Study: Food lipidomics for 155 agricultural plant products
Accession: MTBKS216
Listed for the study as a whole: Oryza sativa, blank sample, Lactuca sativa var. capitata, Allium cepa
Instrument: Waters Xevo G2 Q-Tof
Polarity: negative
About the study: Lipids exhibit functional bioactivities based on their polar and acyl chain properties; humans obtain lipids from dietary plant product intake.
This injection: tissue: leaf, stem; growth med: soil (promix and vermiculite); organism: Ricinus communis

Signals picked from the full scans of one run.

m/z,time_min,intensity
485.2750,11.10,1.9e2
324.7109,11.10,2.0e2
127.0549,11.10,2.0e2
322.7187,11.11,3.2e2
199.8022,11.12,7.0e2
696.4623,11.12,3.3e2
142.8820,11.12,3.3e2
201.9584,11.12,2.6e2
144.8835,11.12,5.2e2
197.8065,11.13,7.8e2
320.7196,11.14,5.0e2
101.9319,11.14,2.8e2
160.8421,11.14,2.3e2
669.4536,11.15,3.5e2
134.0394,11.15,2.0e2
734.4713,11.15,2.8e2
938.5432,11.15,2.1e2
221.8408,11.16,4.5e2
107.0251,11.16,4.4e2
693.4496,11.16,2.7e2
146.8798,11.16,2.0e2
299.2043,11.18,7.9e2
201.9570,11.18,3.5e2
261.8962,11.18,2.9e2
322.7125,11.18,6.4e2
300.2025,11.18,3.4e2
219.8442,11.19,4.0e2
672.4681,11.19,2.9e2
257.8215,11.19,2.4e2
197.8075,11.19,4.8e2
146.9697,11.19,3.6e2
673.4761,11.19,2.9e2
144.8770,11.19,2.3e2
734.4628,11.19,2.2e2
320.7173,11.20,4.4e2
671.4626,11.21,6.2e2
937.5381,11.21,3.2e2
139.0050,11.21,5.9e2
669.4462,11.22,5.1e2
318.7199,11.22,3.0e2
219.8480,11.22,2.6e2
324.7149,11.23,4.8e2
162.8919,11.23,2.5e2
109.0404,11.23,8.9e2
195.8133,11.24,6.4e2
123.0560,11.24,2.0e2
322.7163,11.24,5.0e2
144.8819,11.24,5.0e2
142.8817,11.24,4.3e2
106.0400,11.24,3.4e2
157.9279,11.25,2.1e2
344.1831,11.25,4.9e2
300.2065,11.25,2.7e2
119.9461,11.25,2.0e2
494.1043,11.26,3.5e2
937.5261,11.27,2.3e2
699.4891,11.27,2.0e2
106.0405,11.27,2.9e2
671.4761,11.28,6.3e2
219.8477,11.28,4.7e2
146.9666,11.29,4.5e2
299.2037,11.30,8.1e2
257.8200,11.30,4.0e2
938.5478,11.30,2.5e2
672.4739,11.30,2.1e2
159.9723,11.31,3.3e2
121.0419,11.31,3.1e2
109.0449,11.31,3.0e2
160.8923,11.31,2.0e2
134.0405,11.31,4.9e2
146.9586,11.31,3.3e2
195.8112,11.32,8.2e2
937.5282,11.32,2.8e2
697.4869,11.33,6.2e2
255.8257,11.33,2.4e2
324.7118,11.34,3.6e2
695.4650,11.34,3.7e2
106.0423,11.34,3.0e2
134.0356,11.34,2.8e2
300.2073,11.34,2.6e2
137.0320,11.34,2.6e2
119.9494,11.34,2.2e2
127.0506,11.35,3.4e2
219.8390,11.35,4.3e2
221.8440,11.36,3.8e2
136.0487,11.36,2.8e2
146.8753,11.36,3.5e2
134.0389,11.37,2.5e2
255.8256,11.37,2.1e2
169.8794,11.37,2.9e2
322.7179,11.38,5.6e2
199.8075,11.38,3.0e2
673.4882,11.38,2.7e2
123.0585,11.38,2.3e2
101.9304,11.38,5.0e2
107.0243,11.38,2.2e2
146.9650,11.39,5.1e2
121.0354,11.39,2.1e2
136.0515,11.39,2.3e2
299.2029,11.40,8.5e2
695.4730,11.40,3.1e2
146.9675,11.40,3.6e2
195.8106,11.41,6.0e2
187.9434,11.41,5.2e2
322.7123,11.41,4.6e2
318.7224,11.41,4.0e2
144.8811,11.42,5.2e2
162.8888,11.42,2.1e2
938.5220,11.42,4.4e2
674.4759,11.42,1.9e2
157.9299,11.43,4.6e2
324.7146,11.43,2.5e2
219.8456,11.43,6.1e2
142.8827,11.43,4.3e2
322.7195,11.43,4.4e2
130.0394,11.43,4.3e2
199.8031,11.43,3.1e2
693.4563,11.44,2.1e2
160.8429,11.44,2.3e2
136.0554,11.45,2.1e2
139.0058,11.45,3.2e2
134.0348,11.45,2.8e2
951.5113,11.45,2.3e2
181.9406,11.45,2.0e2
255.8182,11.46,2.8e2
288.7541,11.46,2.0e2
399.9243,11.46,1.9e2
197.8081,11.46,5.7e2
669.4583,11.46,3.3e2
673.4761,11.47,3.2e2
318.7182,11.47,2.4e2
695.4611,11.47,4.5e2
485.2799,11.47,3.7e2
106.0434,11.47,2.8e2
756.4351,11.47,1.9e2
671.4596,11.48,6.7e2
221.8455,11.48,3.9e2
320.7241,11.48,3.6e2
673.4902,11.48,2.2e2
669.4433,11.49,3.8e2
182.8355,11.49,3.2e2
107.0252,11.49,2.1e2
696.4637,11.49,2.0e2
672.4786,11.49,3.3e2
146.8776,11.49,2.8e2
195.8132,11.50,6.2e2
106.0408,11.50,6.2e2
146.9622,11.50,3.5e2
670.4421,11.50,2.6e2
320.7204,11.51,5.1e2
324.7145,11.51,1.9e2
938.5336,11.53,3.0e2
143.9533,11.53,2.3e2
134.0356,11.53,2.1e2
671.4703,11.54,6.2e2
219.8436,11.54,3.6e2
756.4389,11.54,3.5e2
693.4510,11.54,2.2e2
197.8079,11.54,8.4e2
669.4464,11.55,5.2e2
951.5387,11.56,2.2e2
142.8815,11.56,5.9e2
699.5091,11.56,3.7e2
318.7162,11.56,2.6e2
106.0434,11.56,2.5e2
187.9389,11.56,2.7e2
107.0237,11.56,2.4e2
139.0071,11.57,2.1e2
756.4561,11.58,2.1e2
322.7149,11.58,4.9e2
195.8124,11.58,4.7e2
182.8312,11.58,2.7e2
937.5457,11.58,2.5e2
162.8401,11.59,2.0e2
219.8466,11.59,4.1e2
121.0404,11.59,2.8e2
182.8431,11.59,2.0e2
201.9544,11.59,3.0e2
231.9298,11.59,2.4e2
257.8193,11.60,2.0e2
299.2036,11.60,6.7e2
261.8982,11.60,3.1e2
255.8276,11.61,2.9e2
695.4574,11.62,4.8e2
320.7211,11.62,3.7e2
939.5305,11.62,3.6e2
106.0427,11.62,2.2e2
199.8107,11.63,3.0e2
494.1085,11.64,1.9e2
144.8826,11.65,4.0e2
669.4484,11.65,3.6e2
142.8855,11.65,4.5e2
699.4974,11.65,2.6e2
257.8153,11.66,5.7e2
672.4696,11.66,3.4e2
187.9406,11.66,2.7e2
322.7141,11.66,7.1e2
109.0402,11.67,8.5e2
201.9545,11.67,2.1e2
221.8442,11.67,2.2e2
162.8930,11.68,3.3e2
697.4674,11.68,3.1e2
144.8797,11.68,4.9e2
693.4544,11.68,2.4e2
195.8124,11.68,5.6e2
324.7151,11.69,3.1e2
299.2036,11.69,6.1e2
144.8844,11.69,4.6e2
199.8041,11.69,2.6e2
257.8228,11.69,2.5e2
695.4727,11.70,3.8e2
669.4372,11.70,2.8e2
127.0483,11.70,2.4e2
693.4455,11.70,2.7e2
937.5455,11.71,3.2e2
245.9491,11.71,2.8e2
101.9344,11.71,2.5e2
159.9760,11.71,2.5e2
322.7020,11.71,4.6e2
146.9645,11.71,4.3e2
187.9496,11.71,4.2e2
939.5273,11.72,3.1e2
204.9304,11.72,2.5e2
137.0281,11.72,2.0e2
123.0574,11.73,2.4e2
219.8462,11.73,3.3e2
142.8806,11.73,3.1e2
693.4443,11.73,2.2e2
144.8831,11.74,8.3e2
195.8083,11.74,4.5e2
288.7586,11.74,2.3e2
182.8369,11.74,2.3e2
697.4957,11.74,2.9e2
695.4600,11.74,3.6e2
159.9770,11.75,2.5e2
319.2232,11.75,2.3e2
300.2046,11.75,2.0e2
124.0499,11.75,3.3e2
187.9424,11.75,2.6e2
144.8789,11.76,6.9e2
322.7134,11.76,4.4e2
673.4900,11.76,2.7e2
299.2052,11.76,6.1e2
319.2297,11.76,2.4e2
674.4754,11.77,2.3e2
318.7158,11.77,3.2e2
106.0416,11.78,2.6e2
139.0488,11.78,2.6e2
669.4476,11.80,5.3e2
699.5131,11.80,2.4e2
144.8795,11.81,4.7e2
243.9565,11.81,1.9e2
695.4703,11.81,4.4e2
106.0368,11.81,4.3e2
109.0384,11.82,8.7e2
669.4573,11.83,3.7e2
219.8458,11.83,3.4e2
324.7192,11.83,1.9e2
137.0100,11.83,1.9e2
162.8399,11.85,3.3e2
672.4654,11.85,2.1e2
195.8107,11.85,6.6e2
134.0390,11.85,3.6e2
693.4379,11.85,3.2e2
695.4636,11.86,3.6e2
937.5384,11.86,3.3e2
101.9337,11.87,2.9e2
693.4442,11.87,4.7e2
159.9786,11.88,2.4e2
187.9431,11.88,3.9e2
159.9722,11.88,2.2e2
322.7128,11.89,5.6e2
144.8803,11.89,3.6e2
756.4346,11.89,3.2e2
673.4748,11.89,2.0e2
146.9660,11.89,4.9e2
937.5303,11.89,2.4e2
157.9316,11.89,2.0e2
101.9314,11.90,2.6e2
672.4642,11.91,2.8e2
182.8357,11.91,2.0e2
199.8044,11.91,1.9e2
320.7161,11.91,5.7e2
146.9636,11.91,4.1e2
255.8249,11.92,3.3e2
144.8838,11.94,6.8e2
123.0563,11.94,3.4e2
320.7229,11.94,7.4e2
695.4771,11.94,3.3e2
669.4572,11.95,2.8e2
221.8368,11.95,2.1e2
159.9761,11.95,4.0e2
106.0407,11.95,3.4e2
182.8384,11.95,2.8e2
181.9389,11.95,2.0e2
673.4846,11.96,2.5e2
187.9389,11.96,2.4e2
318.7226,11.96,2.3e2
693.4454,11.96,2.2e2
134.0376,11.96,3.4e2
319.2245,11.97,3.9e2
494.1087,11.97,2.2e2
696.4496,11.97,1.9e2
160.0523,11.97,2.0e2
221.8441,11.98,3.0e2
697.4630,11.98,2.4e2
670.4608,11.99,3.3e2
138.0190,11.99,3.1e2
199.8089,12.00,4.3e2
197.8049,12.00,6.0e2
671.4606,12.00,5.7e2
282.9145,12.00,2.2e2
157.9324,12.01,5.2e2
197.8094,12.01,5.5e2
257.8211,12.01,2.6e2
322.7167,12.01,8.2e2
160.8918,12.01,2.6e2
162.8972,12.01,2.1e2
144.8820,12.02,5.9e2
673.4739,12.02,4.4e2
142.8824,12.02,4.5e2
127.0497,12.03,2.8e2
432.6251,12.03,1.9e2
937.5230,12.04,2.6e2
177.9102,12.04,4.7e2
146.9618,12.04,3.4e2
672.4556,12.04,3.6e2
101.9394,12.04,3.5e2
109.0435,12.05,7.8e2
671.4705,12.05,7.1e2
219.8497,12.05,4.0e2
319.2317,12.05,2.4e2
120.0622,12.05,2.4e2
938.5406,12.05,2.3e2
669.4487,12.05,3.0e2
199.8067,12.05,2.2e2
101.9311,12.06,2.9e2
162.8930,12.06,2.8e2
195.8110,12.07,4.4e2
697.4828,12.07,4.4e2
430.6338,12.07,2.7e2
221.8436,12.08,2.3e2
139.0056,12.08,2.1e2
695.4743,12.09,4.2e2
231.9315,12.09,2.9e2
322.7155,12.09,5.6e2
106.0404,12.09,2.7e2
197.8095,12.09,6.5e2
157.0511,12.10,4.2e2
136.0520,12.10,2.1e2
195.8140,12.10,4.0e2
109.0394,12.11,7.1e2
144.8798,12.11,4.8e2
265.1457,12.11,2.0e2
134.0358,12.11,2.8e2
255.8228,12.12,3.0e2
699.4865,12.12,4.3e2
669.4537,12.12,3.1e2
219.8430,12.13,6.7e2
324.7190,12.14,3.4e2
148.0511,12.14,2.5e2
146.9675,12.14,6.8e2
696.4634,12.15,2.3e2
157.9314,12.15,2.1e2
221.8439,12.15,4.0e2
320.7157,12.15,7.9e2
672.4732,12.15,3.3e2
195.8129,12.16,3.8e2
299.2033,12.16,7.7e2
697.4804,12.16,1.9e2
693.4612,12.17,4.8e2
293.1776,12.17,3.2e2
432.6340,12.17,3.2e2
673.4707,12.17,2.9e2
669.4548,12.18,3.9e2
322.7166,12.19,5.2e2
162.8960,12.19,2.5e2
182.8406,12.20,2.5e2
669.4393,12.20,3.7e2
134.8924,12.20,2.7e2
225.0410,12.20,2.1e2
142.8837,12.20,5.0e2
320.7190,12.21,4.9e2
255.8281,12.21,4.0e2
324.7150,12.21,2.4e2
123.0571,12.21,2.3e2
144.8848,12.22,3.5e2
669.4548,12.23,3.4e2
182.8338,12.23,2.6e2
699.4970,12.23,2.3e2
671.4668,12.25,5.8e2
319.2304,12.25,3.6e2
318.7241,12.25,2.6e2
670.4570,12.25,3.1e2
219.8467,12.26,4.5e2
673.4680,12.26,3.3e2
697.4758,12.26,5.0e2
160.8452,12.26,3.8e2
142.8798,12.27,5.4e2
197.8089,12.28,7.9e2
